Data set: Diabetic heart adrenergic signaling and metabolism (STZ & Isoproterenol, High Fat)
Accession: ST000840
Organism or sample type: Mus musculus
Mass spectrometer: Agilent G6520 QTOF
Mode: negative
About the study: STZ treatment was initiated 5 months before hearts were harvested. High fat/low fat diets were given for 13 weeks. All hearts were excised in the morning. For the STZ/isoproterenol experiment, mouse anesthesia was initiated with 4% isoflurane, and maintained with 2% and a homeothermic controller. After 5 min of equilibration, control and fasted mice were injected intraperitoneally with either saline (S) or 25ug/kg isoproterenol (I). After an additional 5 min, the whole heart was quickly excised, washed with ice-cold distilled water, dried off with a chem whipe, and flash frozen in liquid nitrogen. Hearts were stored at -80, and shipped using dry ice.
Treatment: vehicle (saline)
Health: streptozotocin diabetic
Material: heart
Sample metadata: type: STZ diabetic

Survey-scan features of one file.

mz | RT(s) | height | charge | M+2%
1083.577 | 541 | 1.8e3 | 1 | 37
887.492 | 542 | 1.3e3 | 1 | -
913.510 | 542 | 9.2e2 | 1 | -
649.023 | 542 | 8.2e2 | - | -
670.002 | 544 | 1.9e3 | - | -
173.108 | 544 | 1.3e3 | - | -
410.111 | 544 | 8.9e2 | - | -
1190.033 | 545 | 3.2e3 | 1 | 45
960.571 | 545 | 1.5e3 | 1 | -
1047.020 | 545 | 1.1e3 | - | -
134.052 | 545 | 1.0e3 | - | -
176.030 | 546 | 3.8e3 | - | -
292.973 | 546 | 1.1e3 | - | -
241.107 | 546 | 9.6e2 | - | -
265.035 | 546 | 8.9e2 | - | -
274.988 | 546 | 8.4e2 | - | -
418.985 | 547 | 4.5e3 | - | -
433.956 | 547 | 1.4e3 | - | -
669.008 | 547 | 1.3e3 | - | -
1112.949 | 547 | 1.2e3 | - | -
961.989 | 548 | 4.4e3 | 1 | 38
1087.000 | 548 | 4.2e3 | 1 | 41
558.967 | 548 | 2.0e3 | 1 | 37
830.965 | 548 | 1.1e3 | - | -
265.032 | 548 | 1.0e3 | - | -
546.989 | 548 | 8.4e2 | - | -
750.505 | 548 | 8.3e2 | - | -
983.969 | 549 | 4.5e3 | - | -
1130.963 | 549 | 2.3e3 | 1 | 47
580.948 | 549 | 2.1e3 | - | -
985.969 | 549 | 1.5e3 | - | -
310.983 | 549 | 1.2e3 | - | -
223.065 | 549 | 8.9e2 | - | -
852.950 | 549 | 8.6e2 | - | -
214.133 | 550 | 3.8e3 | - | -
1108.981 | 550 | 2.8e3 | 1 | 46
282.236 | 550 | 1.0e3 | - | -
991.915 | 550 | 8.7e2 | - | -
1005.952 | 551 | 3.2e3 | 1 | 46
1104.561 | 551 | 1.7e3 | 1 | 30
727.941 | 551 | 1.3e3 | - | -
572.459 | 551 | 9.5e2 | - | -
769.926 | 552 | 2.2e3 | - | -
1152.947 | 552 | 2.0e3 | 1 | 53
880.013 | 552 | 1.8e3 | 1 | 45
984.972 | 552 | 1.2e3 | - | -
775.511 | 552 | 9.9e2 | - | -
918.914 | 552 | 9.5e2 | - | -
1027.001 | 552 | 8.8e2 | - | -
938.964 | 552 | 8.6e2 | - | -
276.053 | 552 | 8.3e2 | - | -
733.021 | 553 | 4.4e3 | 1 | 24
328.948 | 553 | 4.1e3 | - | -
461.019 | 553 | 2.3e3 | - | -
790.979 | 553 | 2.1e3 | - | -
771.922 | 553 | 1.9e3 | - | -
937.975 | 553 | 1.8e3 | - | -
308.019 | 553 | 1.7e3 | - | -
916.924 | 553 | 1.3e3 | - | -
158.073 | 553 | 1.2e3 | - | -
469.077 | 553 | 1.1e3 | - | -
110.034 | 553 | 1.1e3 | - | -
1063.915 | 553 | 9.7e2 | - | -
643.985 | 554 | 4.4e3 | 1 | -
754.075 | 554 | 3.8e3 | 1 | 19
622.933 | 554 | 3.3e3 | - | -
468.064 | 554 | 2.7e3 | - | -
812.034 | 554 | 2.3e3 | 1 | 63
624.928 | 554 | 2.0e3 | - | -
922.122 | 554 | 1.9e3 | 1 | -
916.916 | 554 | 1.5e3 | - | -
615.053 | 554 | 1.5e3 | - | -
498.007 | 554 | 1.2e3 | - | -
762.040 | 554 | 9.8e2 | - | -
132.077 | 555 | 2.3e3 | - | -
330.947 | 555 | 1.8e3 | - | -
901.067 | 555 | 1.5e3 | - | -
533.898 | 555 | 1.4e3 | - | -
630.144 | 555 | 1.3e3 | - | -
649.435 | 555 | 1.1e3 | - | -
535.897 | 555 | 1.1e3 | - | -
476.061 | 555 | 1.0e3 | - | -
680.891 | 555 | 9.6e2 | - | -
848.937 | 555 | 8.5e2 | - | -
286.089 | 556 | 1.2e3 | - | -
959.960 | 556 | 1.2e3 | - | -
703.941 | 556 | 1.1e3 | - | -
850.935 | 556 | 1.0e3 | - | -
644.103 | 556 | 9.3e2 | - | -
227.189 | 556 | 9.3e2 | - | -
961.013 | 556 | 8.6e2 | - | -
315.025 | 556 | 8.4e2 | - | -
153.990 | 556 | 8.3e2 | - | -
237.075 | 557 | 1.5e3 | - | -
636.116 | 557 | 1.2e3 | - | -
386.905 | 557 | 1.2e3 | - | -
869.987 | 557 | 1.0e3 | - | -
871.983 | 557 | 9.7e2 | - | -
1038.042 | 557 | 9.3e2 | - | -
775.131 | 558 | 3.8e3 | 1 | 23
554.951 | 558 | 2.1e3 | - | -
722.998 | 558 | 1.7e3 | - | -
556.949 | 558 | 1.6e3 | - | -
943.175 | 558 | 1.5e3 | - | -
750.513 | 558 | 1.2e3 | - | -
872.523 | 558 | 1.0e3 | - | -
274.163 | 558 | 9.6e2 | - | -
1015.526 | 558 | 9.5e2 | - | -
84.040 | 558 | 9.5e2 | - | -
276.050 | 558 | 9.3e2 | - | -
770.486 | 558 | 8.4e2 | - | -
285.085 | 558 | 8.3e2 | - | -
833.087 | 559 | 2.6e3 | 1 | 52
701.942 | 559 | 1.4e3 | - | -
379.027 | 559 | 1.4e3 | - | -
237.079 | 559 | 1.3e3 | - | -
227.184 | 559 | 9.0e2 | - | -
694.066 | 559 | 9.0e2 | - | -
628.521 | 559 | 8.8e2 | - | -
746.485 | 559 | 8.5e2 | - | -
520.047 | 560 | 4.0e3 | - | -
796.184 | 560 | 3.9e3 | - | -
489.117 | 560 | 2.4e3 | 1 | -
519.060 | 560 | 1.9e3 | - | -
1001.132 | 560 | 1.4e3 | - | -
726.516 | 560 | 1.2e3 | - | -
776.527 | 560 | 1.0e3 | - | -
82.024 | 560 | 8.8e2 | - | -
534.020 | 560 | 8.2e2 | - | -
175.077 | 561 | 2.6e3 | - | -
129.036 | 561 | 2.6e3 | - | -
309.054 | 561 | 1.6e3 | - | -
891.042 | 561 | 1.5e3 | - | -
542.096 | 561 | 1.1e3 | - | -
678.222 | 561 | 1.1e3 | - | -
144.058 | 561 | 1.1e3 | - | -
1059.090 | 561 | 1.0e3 | - | -
715.124 | 561 | 9.4e2 | - | -
793.533 | 561 | 9.0e2 | - | -
1061.093 | 561 | 8.3e2 | - | -
400.081 | 562 | 2.0e3 | - | -
724.995 | 562 | 1.5e3 | - | -
964.230 | 562 | 1.5e3 | - | -
797.178 | 562 | 1.4e3 | - | -
818.202 | 562 | 1.2e3 | - | -
657.161 | 562 | 1.1e3 | - | -
315.025 | 562 | 1.0e3 | - | -
256.080 | 562 | 9.1e2 | - | -
854.141 | 563 | 3.1e3 | 1 | 55
232.035 | 563 | 2.4e3 | - | -
343.122 | 563 | 1.9e3 | - | -
102.063 | 563 | 1.2e3 | - | -
467.913 | 563 | 1.1e3 | - | -
710.130 | 563 | 1.1e3 | - | -
128.129 | 563 | 9.0e2 | - | -
576.006 | 564 | 3.8e3 | - | -
407.959 | 564 | 3.1e3 | - | -
510.171 | 564 | 2.6e3 | - | -
1022.184 | 564 | 1.6e3 | 1 | 51
67.026 | 564 | 1.4e3 | - | -
364.108 | 564 | 1.4e3 | - | -
497.115 | 564 | 1.3e3 | - | -
893.043 | 564 | 1.2e3 | - | -
1080.147 | 564 | 1.2e3 | - | -
635.959 | 564 | 1.2e3 | - | -
598.060 | 564 | 1.0e3 | - | -
649.432 | 564 | 9.8e2 | 1 | 47
532.153 | 564 | 9.5e2 | - | -
970.054 | 564 | 8.5e2 | - | -
745.053 | 564 | 8.4e2 | - | -
1003.133 | 564 | 8.3e2 | - | -
329.072 | 565 | 2.8e3 | - | -
578.002 | 565 | 2.8e3 | 1 | -
817.238 | 565 | 2.6e3 | - | -
395.075 | 565 | 2.4e3 | - | -
699.450 | 565 | 1.9e3 | 1 | 54
206.007 | 565 | 1.7e3 | - | -
262.969 | 565 | 1.4e3 | - | -
877.193 | 565 | 1.2e3 | - | -
183.006 | 565 | 1.2e3 | - | -
930.528 | 565 | 1.1e3 | 1 | -
633.963 | 565 | 1.1e3 | - | -
804.007 | 565 | 1.1e3 | - | -
985.284 | 565 | 1.0e3 | - | -
248.962 | 565 | 9.1e2 | - | -
1080.140 | 565 | 8.7e2 | - | -
234.034 | 565 | 8.7e2 | - | -
991.109 | 565 | 8.7e2 | - | -
736.178 | 565 | 8.5e2 | - | -
387.031 | 565 | 8.4e2 | - | -
671.173 | 566 | 3.4e3 | - | -
409.957 | 566 | 2.4e3 | - | -
875.195 | 566 | 2.4e3 | - | -
228.055 | 566 | 2.3e3 | - | -
746.048 | 566 | 2.2e3 | 1 | -
708.138 | 566 | 2.0e3 | - | -
767.101 | 566 | 1.9e3 | - | -
912.098 | 566 | 1.7e3 | - | -
364.104 | 566 | 1.5e3 | - | -
933.152 | 566 | 1.3e3 | - | -
570.256 | 566 | 1.3e3 | - | -
672.167 | 566 | 1.2e3 | - | -
1043.243 | 566 | 1.2e3 | - | -
700.455 | 566 | 1.1e3 | - | -
876.172 | 566 | 9.4e2 | - | -
754.081 | 566 | 9.1e2 | - | -
972.053 | 566 | 8.9e2 | - | -
284.254 | 566 | 8.5e2 | - | -
570.123 | 566 | 8.4e2 | - | -
765.106 | 567 | 2.8e3 | - | -
744.052 | 567 | 2.7e3 | - | -
709.146 | 567 | 2.5e3 | - | -
598.474 | 567 | 2.3e3 | - | -
504.118 | 567 | 2.2e3 | - | -
568.129 | 567 | 1.4e3 | - | -
655.015 | 567 | 1.3e3 | - | -
825.056 | 567 | 1.2e3 | - | -
394.041 | 567 | 1.1e3 | - | -
839.220 | 567 | 1.0e3 | - | -
823.063 | 567 | 9.9e2 | - | -
1082.148 | 567 | 8.8e2 | - | -
597.059 | 568 | 4.7e3 | - | -
599.056 | 568 | 3.2e3 | 1 | 22
172.051 | 568 | 2.6e3 | - | -
935.151 | 568 | 1.3e3 | - | -
802.010 | 568 | 9.9e2 | - | -
731.130 | 568 | 9.8e2 | - | -
897.176 | 568 | 9.3e2 | - | -
433.007 | 568 | 8.5e2 | - | -
891.049 | 568 | 8.3e2 | - | -
431.009 | 569 | 4.2e3 | - | -
914.094 | 569 | 1.4e3 | - | -
374.052 | 569 | 1.4e3 | - | -
429.104 | 569 | 1.2e3 | - | -
580.001 | 569 | 9.9e2 | - | -
525.109 | 570 | 3.7e3 | 1 | -
729.129 | 570 | 1.9e3 | - | -
486.970 | 570 | 1.5e3 | - | -
263.016 | 570 | 1.5e3 | - | -
599.478 | 570 | 1.1e3 | - | -
430.014 | 570 | 9.1e2 | - | -
758.276 | 570 | 8.3e2 | - | -
561.083 | 571 | 3.9e3 | - | -
260.967 | 571 | 2.3e3 | - | -
563.083 | 571 | 2.1e3 | - | -
590.229 | 571 | 1.8e3 | - | -
488.967 | 571 | 1.5e3 | - | -
262.965 | 571 | 1.4e3 | - | -
693.153 | 571 | 1.3e3 | - | -
483.079 | 571 | 1.1e3 | - | -
572.463 | 571 | 9.2e2 | - | -
915.519 | 571 | 9.2e2 | - | -
577.013 | 571 | 8.5e2 | - | -
397.053 | 572 | 3.2e3 | - | -
547.083 | 572 | 2.2e3 | - | -
540.031 | 572 | 1.9e3 | - | -
583.065 | 572 | 1.7e3 | - | -
354.016 | 572 | 1.6e3 | - | -
619.040 | 572 | 1.5e3 | - | -
657.013 | 572 | 1.4e3 | - | -
417.014 | 572 | 1.2e3 | - | -
289.031 | 572 | 1.2e3 | - | -
1036.581 | 572 | 1.0e3 | 1 | -
465.916 | 572 | 9.9e2 | - | -
787.086 | 572 | 9.5e2 | - | -
621.037 | 572 | 9.4e2 | - | -
684.575 | 572 | 9.1e2 | - | -
504.054 | 573 | 1.7e3 | - | -
542.027 | 573 | 1.1e3 | - | -
452.992 | 574 | 1.7e3 | - | -
204.050 | 574 | 1.5e3 | - | -
656.551 | 574 | 1.5e3 | 1 | -
373.981 | 574 | 1.3e3 | - | -
285.000 | 574 | 8.7e2 | - | -
828.960 | 574 | 8.6e2 | - | -
591.231 | 574 | 8.4e2 | - | -
544.044 | 574 | 8.2e2 | - | -
415.018 | 575 | 3.7e3 | 1 | -
455.008 | 575 | 2.2e3 | - | -
450.994 | 575 | 2.2e3 | - | -
150.009 | 575 | 2.0e3 | - | -
463.024 | 575 | 1.9e3 | - | -
266.979 | 575 | 1.6e3 | - | -
472.977 | 575 | 1.4e3 | - | -
503.011 | 575 | 1.3e3 | - | -
959.945 | 575 | 1.2e3 | - | -
605.042 | 575 | 8.9e2 | - | -
461.017 | 575 | 8.6e2 | - | -
558.954 | 575 | 8.5e2 | - | -
264.983 | 576 | 4.1e3 | - | -
371.983 | 576 | 2.5e3 | - | -
411.973 | 576 | 1.6e3 | - | -
562.008 | 576 | 1.2e3 | - | -
183.005 | 576 | 1.2e3 | - | -
600.473 | 576 | 1.1e3 | - | -
597.986 | 576 | 9.5e2 | - | -
510.945 | 576 | 8.2e2 | - | -
103.033 | 577 | 3.1e3 | - | -
332.949 | 577 | 1.5e3 | - | -
635.186 | 577 | 1.3e3 | - | -
284.946 | 577 | 1.3e3 | - | -
138.047 | 577 | 1.2e3 | - | -
145.981 | 577 | 9.1e2 | - | -
340.903 | 577 | 8.8e2 | - | -
938.970 | 577 | 8.6e2 | - | -
929.526 | 577 | 8.5e2 | - | -
520.980 | 578 | 1.5e3 | - | -
282.948 | 578 | 1.5e3 | - | -
282.238 | 578 | 1.2e3 | - | -
1159.956 | 578 | 9.6e2 | - | -
312.986 | 579 | 3.9e3 | - | -
418.947 | 579 | 1.3e3 | - | -
390.906 | 579 | 1.2e3 | - | -
183.008 | 579 | 1.2e3 | - | -
336.007 | 579 | 9.8e2 | - | -
469.929 | 579 | 9.4e2 | - | -
261.121 | 579 | 9.1e2 | - | -
560.970 | 579 | 8.9e2 | - | -
479.946 | 579 | 8.4e2 | - | -
330.953 | 580 | 4.2e3 | 1 | -
370.944 | 580 | 2.2e3 | - | -
436.913 | 580 | 1.8e3 | - | -
477.944 | 580 | 1.3e3 | - | -
429.109 | 580 | 1.2e3 | - | -
429.939 | 580 | 1.0e3 | - | -
324.939 | 580 | 9.7e2 | - | -
154.937 | 580 | 9.3e2 | - | -
544.249 | 580 | 8.7e2 | - | -
599.212 | 580 | 8.7e2 | - | -
372.942 | 580 | 8.5e2 | - | -
546.257 | 581 | 9.4e2 | - | -
125.001 | 582 | 3.7e3 | - | -
378.957 | 582 | 2.6e3 | - | -
388.908 | 582 | 1.8e3 | - | -
164.969 | 582 | 1.7e3 | - | -
238.874 | 582 | 1.7e3 | - | -
428.900 | 582 | 1.2e3 | - | -
544.245 | 582 | 1.0e3 | - | -
546.264 | 582 | 1.0e3 | - | -
540.119 | 582 | 9.2e2 | - | -
459.980 | 582 | 8.7e2 | - | -
524.278 | 583 | 2.7e3 | 1 | -
198.954 | 583 | 1.8e3 | - | -
957.560 | 583 | 1.5e3 | - | -
322.939 | 583 | 1.4e3 | - | -
328.955 | 583 | 1.3e3 | - | -
484.914 | 583 | 1.0e3 | - | -
142.012 | 583 | 1.0e3 | - | -
974.576 | 583 | 9.4e2 | - | -
163.989 | 584 | 2.5e3 | - | -
541.114 | 584 | 1.4e3 | - | -
98.945 | 584 | 8.7e2 | - | -
268.911 | 584 | 8.5e2 | - | -
535.902 | 584 | 8.5e2 | - | -
287.917 | 585 | 2.7e3 | - | -
180.998 | 585 | 2.0e3 | - | -
864.546 | 585 | 1.4e3 | - | -
327.218 | 585 | 1.3e3 | - | -
229.960 | 585 | 1.3e3 | - | -
247.032 | 585 | 1.0e3 | - | -
176.974 | 586 | 2.6e3 | - | -
327.908 | 586 | 2.0e3 | - | -
204.959 | 586 | 2.0e3 | - | -
162.951 | 586 | 1.9e3 | - | -
269.951 | 586 | 1.7e3 | - | -
335.922 | 586 | 1.5e3 | - | -
156.945 | 586 | 1.2e3 | - | -
443.113 | 586 | 1.1e3 | - | -
494.870 | 586 | 1.1e3 | - | -
266.980 | 586 | 1.0e3 | - | -
476.910 | 586 | 9.9e2 | - | -
542.872 | 586 | 9.3e2 | - | -
116.960 | 587 | 3.4e3 | - | -
180.917 | 587 | 3.0e3 | - | -
246.967 | 587 | 2.3e3 | - | -
400.855 | 587 | 1.6e3 | - | -
476.904 | 587 | 1.2e3 | - | -
272.074 | 587 | 1.2e3 | - | -
829.469 | 587 | 1.1e3 | - | -
222.919 | 587 | 1.0e3 | - | -
506.816 | 587 | 9.0e2 | - | -
599.478 | 587 | 9.0e2 | - | -
138.935 | 587 | 8.7e2 | - | -
769.457 | 587 | 8.4e2 | - | -
405.133 | 588 | 2.2e3 | - | -
410.804 | 588 | 1.2e3 | - | -
383.103 | 588 | 1.1e3 | - | -
375.915 | 588 | 9.4e2 | - | -
231.968 | 588 | 8.8e2 | - | -
238.873 | 589 | 2.4e3 | - | -
393.880 | 589 | 1.5e3 | - | -
222.923 | 589 | 1.3e3 | - | -
166.000 | 589 | 9.8e2 | - | -
784.461 | 589 | 9.8e2 | - | -
289.044 | 589 | 8.5e2 | - | -
228.920 | 590 | 4.4e3 | - | -
294.890 | 590 | 3.4e3 | - | -
248.882 | 590 | 2.0e3 | - | -
334.882 | 590 | 1.9e3 | - | -
289.917 | 590 | 1.2e3 | - | -
